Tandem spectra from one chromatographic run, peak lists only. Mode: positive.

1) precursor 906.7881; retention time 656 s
577.518 : 47
578.522 : 6
579.519 : 6
603.533 : 20
604.537 : 59
605.542 : 79
606.551 : 79
607.556 : 100
608.568 : 9
609.568 : 9
632.565 : 7
633.578 : 42
889.807 : 9
903.926 : 4

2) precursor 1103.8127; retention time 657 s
195.040 : 9
217.015 : 8
803.722 : 3
908.534 : 5
908.560 : 3
909.725 : 5
909.789 : 100
909.845 : 6
916.964 : 3
925.502 : 3
926.527 : 3
936.525 : 3
1022.580 : 5
1022.624 : 3
1038.630 : 6
1069.035 : 3
1086.653 : 4
1103.806 : 56

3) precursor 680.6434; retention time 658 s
147.116 : 3
243.207 : 3
369.352 : 28
381.352 : 3
383.365 : 78
439.202 : 4
495.265 : 20
551.321 : 17
607.382 : 27
661.323 : 2
663.451 : 100

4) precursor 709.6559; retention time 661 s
59.063 : 42
89.062 : 1
133.086 : 6
177.108 : 2
195.038 : 2
195.057 : 2
221.137 : 2
237.077 : 3
369.384 : 1
404.277 : 2
594.517 : 6
594.608 : 1
674.461 : 2
692.407 : 4
692.561 : 2
700.929 : 4
701.429 : 2
709.655 : 100

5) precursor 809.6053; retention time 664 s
184.074 : 4
321.210 : 10
369.351 : 37
381.232 : 12
749.567 : 100
750.577 : 5
767.585 : 4

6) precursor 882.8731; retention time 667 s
579.531 : 32
580.535 : 96
581.538 : 100
607.560 : 16
608.566 : 52
609.569 : 63
880.001 : 3

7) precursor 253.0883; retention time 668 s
59.064 : 40
88.938 : 3
114.953 : 3
116.969 : 74
134.979 : 6
152.990 : 3
193.003 : 3
195.037 : 100
253.090 : 10

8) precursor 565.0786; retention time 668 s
116.969 : 3
195.035 : 28
268.951 : 3
310.995 : 6
329.004 : 13
353.041 : 3
371.054 : 100
565.086 : 10

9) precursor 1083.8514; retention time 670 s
116.968 : 3
195.035 : 57
370.351 : 2
784.738 : 3
784.750 : 4
938.824 : 2
940.856 : 1
1023.833 : 3
1066.044 : 1
1066.932 : 4
1066.965 : 10
1067.009 : 26
1067.067 : 2
1083.849 : 100

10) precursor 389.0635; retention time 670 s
116.968 : 30
134.978 : 4
152.989 : 2
195.036 : 100
371.052 : 21
389.065 : 5

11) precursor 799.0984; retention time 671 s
217.018 : 57
393.034 : 3
411.045 : 100
587.059 : 5
605.067 : 25
799.104 : 15

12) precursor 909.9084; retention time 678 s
267.268 : 3
580.533 : 3
606.620 : 4
607.561 : 78
608.565 : 100
609.594 : 2
610.181 : 6
636.598 : 4
906.947 : 4

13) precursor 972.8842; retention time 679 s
575.497 : 4
601.511 : 7
603.532 : 9
607.572 : 2
629.535 : 2
629.555 : 3
671.599 : 1
673.608 : 20
675.630 : 11
699.631 : 3
701.654 : 2
913.813 : 28
914.816 : 15
914.885 : 1
954.947 : 2
955.858 : 2
969.758 : 1
972.885 : 100

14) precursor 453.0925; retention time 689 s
217.017 : 30
259.064 : 100
453.092 : 29

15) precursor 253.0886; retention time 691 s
59.063 : 45
88.938 : 3
114.953 : 3
116.969 : 75
134.979 : 7
152.988 : 3
193.002 : 2
195.036 : 100
253.089 : 12

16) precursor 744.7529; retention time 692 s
125.136 : 5
184.072 : 15
195.035 : 6
425.319 : 7
447.492 : 42
489.457 : 3
514.780 : 3
543.586 : 6
557.616 : 4
581.038 : 4
581.503 : 5
603.524 : 7
615.620 : 5
666.854 : 9
709.516 : 9
727.660 : 9
727.732 : 100
744.764 : 68

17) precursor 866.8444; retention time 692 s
551.501 : 8
565.553 : 53
579.534 : 13
593.583 : 100
607.560 : 5
621.610 : 4
781.547 : 2
806.606 : 3
808.582 : 3
849.810 : 17
866.840 : 83

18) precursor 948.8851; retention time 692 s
535.473 : 1
549.490 : 4
551.504 : 1
563.484 : 1
563.503 : 2
577.513 : 5
647.594 : 2
649.494 : 1
649.566 : 1
649.606 : 10
651.609 : 2
663.627 : 3
675.627 : 12
675.662 : 2
677.639 : 11
689.641 : 4
691.670 : 1
948.882 : 100

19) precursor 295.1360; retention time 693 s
116.968 : 55
134.978 : 7
152.987 : 3
195.036 : 100
196.040 : 2
237.084 : 98
295.136 : 4

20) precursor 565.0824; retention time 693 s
116.968 : 3
195.036 : 24
268.951 : 3
310.996 : 5
329.007 : 13
353.048 : 3
371.053 : 100
565.083 : 8

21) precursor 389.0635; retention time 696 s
116.968 : 30
134.978 : 4
195.036 : 100
371.053 : 22
389.064 : 7

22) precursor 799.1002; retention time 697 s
217.018 : 59
393.038 : 4
411.046 : 100
587.059 : 4
605.071 : 36
799.100 : 20

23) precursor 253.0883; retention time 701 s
59.063 : 45
88.937 : 3
114.953 : 3
116.968 : 78
134.979 : 7
152.989 : 3
195.036 : 100
253.089 : 11

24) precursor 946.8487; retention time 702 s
161.133 : 1
215.176 : 1
369.351 : 16
561.469 : 2
561.495 : 2
577.510 : 2
623.557 : 2
645.614 : 2
647.510 : 2
647.571 : 24
647.654 : 2
649.586 : 68
673.622 : 3
673.639 : 2
675.641 : 1
929.863 : 3
946.851 : 100

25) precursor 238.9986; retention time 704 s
59.052 : 5
77.039 : 4
80.948 : 6
88.938 : 4
105.034 : 23
116.968 : 62
117.970 : 22
118.975 : 5
134.980 : 4
160.990 : 3
163.076 : 42
180.979 : 12
195.036 : 6
196.040 : 20
197.040 : 59
221.121 : 3
222.083 : 3
239.000 : 100

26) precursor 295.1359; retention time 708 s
116.968 : 57
134.978 : 7
152.989 : 3
195.036 : 100
196.040 : 4
237.083 : 100
295.137 : 4

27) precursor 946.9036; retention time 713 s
575.501 : 6
577.514 : 4
603.531 : 11
645.615 : 7
647.629 : 100
649.645 : 24
673.644 : 49
675.661 : 7
929.880 : 13
946.907 : 97

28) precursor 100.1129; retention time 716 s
53.042 : 4
55.057 : 100
83.087 : 78
100.113 : 61

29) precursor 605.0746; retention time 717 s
217.017 : 99
411.043 : 100
605.069 : 10

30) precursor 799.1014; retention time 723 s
217.018 : 61
393.035 : 3
411.046 : 100
587.059 : 4
605.070 : 33
799.099 : 19

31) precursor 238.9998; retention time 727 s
59.053 : 5
77.041 : 4
80.950 : 8
88.938 : 4
105.034 : 20
114.951 : 3
116.968 : 68
117.973 : 22
118.976 : 5
134.983 : 4
152.894 : 3
163.076 : 38
180.979 : 11
195.034 : 7
196.040 : 28
197.041 : 63
221.154 : 4
238.999 : 100

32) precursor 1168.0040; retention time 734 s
429.370 : 100
430.379 : 3
445.364 : 39
503.418 : 5
1167.988 : 81

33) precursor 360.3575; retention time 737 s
69.035 : 6
85.030 : 23
91.056 : 4
97.029 : 9
105.034 : 11
119.087 : 12
127.039 : 50
145.050 : 56
163.068 : 92
180.085 : 6
198.095 : 4
217.018 : 14
259.081 : 7
268.299 : 8
289.092 : 9
325.113 : 33
343.134 : 22
360.361 : 100

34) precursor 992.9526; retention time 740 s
217.015 : 3
411.027 : 2
411.050 : 5
551.501 : 4
579.530 : 4
579.554 : 3
607.563 : 12
691.652 : 32
691.708 : 2
719.683 : 16
733.714 : 3
799.084 : 10
907.756 : 2
907.774 : 2
907.811 : 2
910.779 : 2
932.668 : 4
992.954 : 100

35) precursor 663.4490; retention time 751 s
195.034 : 3
259.059 : 1
369.355 : 4
383.142 : 5
439.203 : 12
469.318 : 4
495.264 : 32
551.325 : 28
559.119 : 2
587.050 : 2
603.141 : 2
603.266 : 2
603.874 : 2
605.400 : 2
607.387 : 31
607.427 : 2
645.647 : 2
663.447 : 100

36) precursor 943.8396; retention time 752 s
59.063 : 5
195.038 : 1
555.326 : 1
699.486 : 1
717.755 : 1
781.550 : 1
865.901 : 1
881.549 : 1
881.876 : 1
881.958 : 1
883.279 : 1
883.563 : 1
883.746 : 2
883.834 : 2
884.030 : 1
926.614 : 2
940.818 : 3
943.835 : 100

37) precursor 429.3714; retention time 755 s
59.063 : 4
116.968 : 9
163.110 : 4
165.091 : 25
193.020 : 4
195.035 : 38
205.121 : 3
235.067 : 8
237.082 : 4
268.950 : 3
310.995 : 3
329.004 : 9
368.962 : 4
368.988 : 2
371.053 : 80
371.158 : 6
383.331 : 38
429.372 : 100

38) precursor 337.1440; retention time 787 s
59.063 : 31
116.969 : 9
126.092 : 5
143.118 : 11
195.036 : 21
196.037 : 9
201.044 : 24
216.951 : 5
232.981 : 4
237.085 : 9
238.086 : 19
254.976 : 7
268.997 : 4
276.950 : 4
276.971 : 7
277.028 : 18
279.093 : 100
337.142 : 43

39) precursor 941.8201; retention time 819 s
59.063 : 4
747.567 : 1
881.441 : 1
881.552 : 3
881.583 : 1
881.615 : 1
881.739 : 3
941.827 : 100

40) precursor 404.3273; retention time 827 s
59.063 : 9
100.113 : 2
195.035 : 3
240.005 : 3
283.917 : 3
283.944 : 3
341.304 : 7
343.890 : 2
343.934 : 3
343.970 : 7
363.075 : 5
369.299 : 100
387.216 : 3
387.279 : 3
387.325 : 11

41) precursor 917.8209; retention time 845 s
59.063 : 7
195.033 : 1
612.884 : 1
613.890 : 2
822.461 : 1
832.577 : 1
840.472 : 1
857.512 : 1
857.834 : 1
882.580 : 1
917.820 : 100

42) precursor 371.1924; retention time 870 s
59.063 : 16
116.968 : 52
118.983 : 2
134.980 : 4
159.015 : 3
184.856 : 4
195.036 : 100
232.983 : 4
268.267 : 3
268.948 : 10
293.004 : 4
295.001 : 3
310.996 : 13
329.006 : 25
353.041 : 7
354.361 : 3

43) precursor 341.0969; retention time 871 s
59.063 : 1
152.061 : 2
160.990 : 1
162.977 : 1
165.068 : 2
171.056 : 5
217.016 : 4
220.922 : 3
229.042 : 1
238.990 : 1
240.021 : 1
259.065 : 34
280.937 : 2
280.956 : 1
280.996 : 2
281.055 : 1
314.093 : 1
341.101 : 100

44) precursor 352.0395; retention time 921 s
59.062 : 2
146.872 : 19
148.889 : 25
190.942 : 2
195.039 : 3
232.918 : 4
232.983 : 100
250.993 : 17
291.963 : 3
292.018 : 5
293.004 : 65
311.014 : 11
335.231 : 2
335.286 : 3
352.042 : 15

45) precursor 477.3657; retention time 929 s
59.063 : 47
195.037 : 24
217.016 : 20
223.025 : 13
259.063 : 14
283.225 : 12
330.948 : 9
345.095 : 10
356.968 : 13
357.008 : 14
372.941 : 13
372.984 : 18
398.968 : 13
416.951 : 10
416.978 : 27
417.052 : 67
417.163 : 10
477.367 : 100

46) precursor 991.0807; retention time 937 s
427.013 : 2
603.027 : 100
797.053 : 83
973.072 : 28
991.075 : 7

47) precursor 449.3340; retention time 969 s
59.063 : 69
195.036 : 16
196.040 : 5
232.983 : 7
238.995 : 4
255.094 : 3
272.976 : 5
300.994 : 3
328.965 : 6
345.021 : 4
361.034 : 6
387.093 : 8
388.950 : 5
388.970 : 5
388.991 : 4
389.096 : 4
404.977 : 4
449.338 : 100

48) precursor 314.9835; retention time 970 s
86.099 : 14
98.978 : 20
116.971 : 15
195.002 : 22
196.910 : 23
214.966 : 18
219.087 : 24
227.023 : 23
232.993 : 33
254.971 : 26
255.004 : 29
256.958 : 40
256.975 : 16
256.994 : 12
279.235 : 12
298.248 : 12
298.267 : 19
314.985 : 100

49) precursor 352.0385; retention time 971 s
59.062 : 5
146.874 : 16
148.887 : 23
195.035 : 4
232.914 : 7
232.983 : 100
250.991 : 18
266.968 : 4
291.940 : 4
292.020 : 3
292.028 : 3
293.002 : 66
311.013 : 14
311.130 : 4
335.217 : 4
335.265 : 5
335.285 : 5
352.040 : 14

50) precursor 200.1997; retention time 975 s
54.988 : 6
71.953 : 5
98.976 : 100
114.092 : 4
140.001 : 16
158.996 : 8
159.032 : 8
200.201 : 38

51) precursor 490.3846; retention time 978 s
100.112 : 59
116.968 : 11
195.037 : 47
196.039 : 22
217.017 : 5
237.084 : 62
238.087 : 74
257.035 : 8
295.126 : 9
296.138 : 16
342.008 : 6
391.285 : 5
430.002 : 9
430.088 : 10
432.111 : 7
455.335 : 10
473.301 : 15
490.386 : 100

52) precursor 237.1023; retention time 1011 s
88.938 : 7
114.952 : 5
116.968 : 100
134.979 : 8
152.989 : 3
195.036 : 73

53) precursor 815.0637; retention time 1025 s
184.075 : 3
232.989 : 5
324.909 : 5
427.011 : 57
445.018 : 6
603.026 : 100
621.037 : 89
797.055 : 59
815.065 : 48

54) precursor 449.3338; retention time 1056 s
59.063 : 100
116.968 : 5
195.036 : 20
196.037 : 7
197.040 : 5
232.984 : 10
238.999 : 5
255.091 : 5
278.976 : 5
293.004 : 7
328.953 : 8
344.990 : 6
345.012 : 5
361.031 : 5
387.085 : 11
388.934 : 6
388.967 : 9
405.033 : 7

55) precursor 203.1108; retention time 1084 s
59.063 : 3
82.999 : 100
101.009 : 100
101.972 : 4
102.968 : 5
111.005 : 12
119.019 : 6
125.028 : 4
125.071 : 6
143.019 : 33
143.055 : 78
155.082 : 5
161.030 : 3
161.065 : 13
161.093 : 2
167.081 : 10
185.093 : 7
203.111 : 24

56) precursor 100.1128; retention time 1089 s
53.042 : 3
55.057 : 100
83.087 : 78
100.113 : 63

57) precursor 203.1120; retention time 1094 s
82.999 : 99
95.060 : 4
101.009 : 100
101.973 : 5
102.969 : 3
111.004 : 11
119.020 : 11
125.028 : 7
125.073 : 7
143.020 : 29
143.056 : 71
155.081 : 7
161.031 : 6
161.065 : 12
167.081 : 7
185.092 : 6
185.130 : 3
203.111 : 20

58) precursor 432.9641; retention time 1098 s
59.061 : 7
195.040 : 51
216.943 : 18
256.963 : 100
256.980 : 22
266.911 : 12
274.972 : 54
292.997 : 4
312.992 : 30
313.026 : 17
330.879 : 9
348.904 : 9
372.946 : 9
374.926 : 5
374.937 : 22
414.936 : 57
414.958 : 91
432.970 : 10

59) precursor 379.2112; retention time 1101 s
98.976 : 3
154.933 : 10
172.943 : 7
196.943 : 12
198.959 : 3
214.953 : 100
216.950 : 4
232.965 : 7
256.964 : 27
257.000 : 14
257.968 : 6
258.963 : 42
260.957 : 2
274.976 : 3
275.010 : 6
276.969 : 5
319.000 : 9

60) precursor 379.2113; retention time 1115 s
98.976 : 3
149.024 : 3
154.932 : 10
172.944 : 8
196.943 : 13
198.960 : 3
214.954 : 100
216.952 : 3
232.965 : 7
256.965 : 24
257.000 : 13
257.968 : 5
258.961 : 38
260.957 : 2
274.978 : 2
275.011 : 6
276.967 : 5
319.002 : 9

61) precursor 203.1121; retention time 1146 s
82.998 : 100
101.009 : 96
101.949 : 4
101.971 : 13
111.003 : 13
119.018 : 12
125.025 : 6
125.071 : 14
143.018 : 24
143.036 : 14
143.055 : 83
155.081 : 5
155.094 : 6
161.033 : 10
161.067 : 11
167.082 : 12
170.112 : 5
185.091 : 10

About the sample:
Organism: Homo sapiens
This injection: method: positive mode QTOF; clinical group: healthy control; material: fasted plasma
Dataset: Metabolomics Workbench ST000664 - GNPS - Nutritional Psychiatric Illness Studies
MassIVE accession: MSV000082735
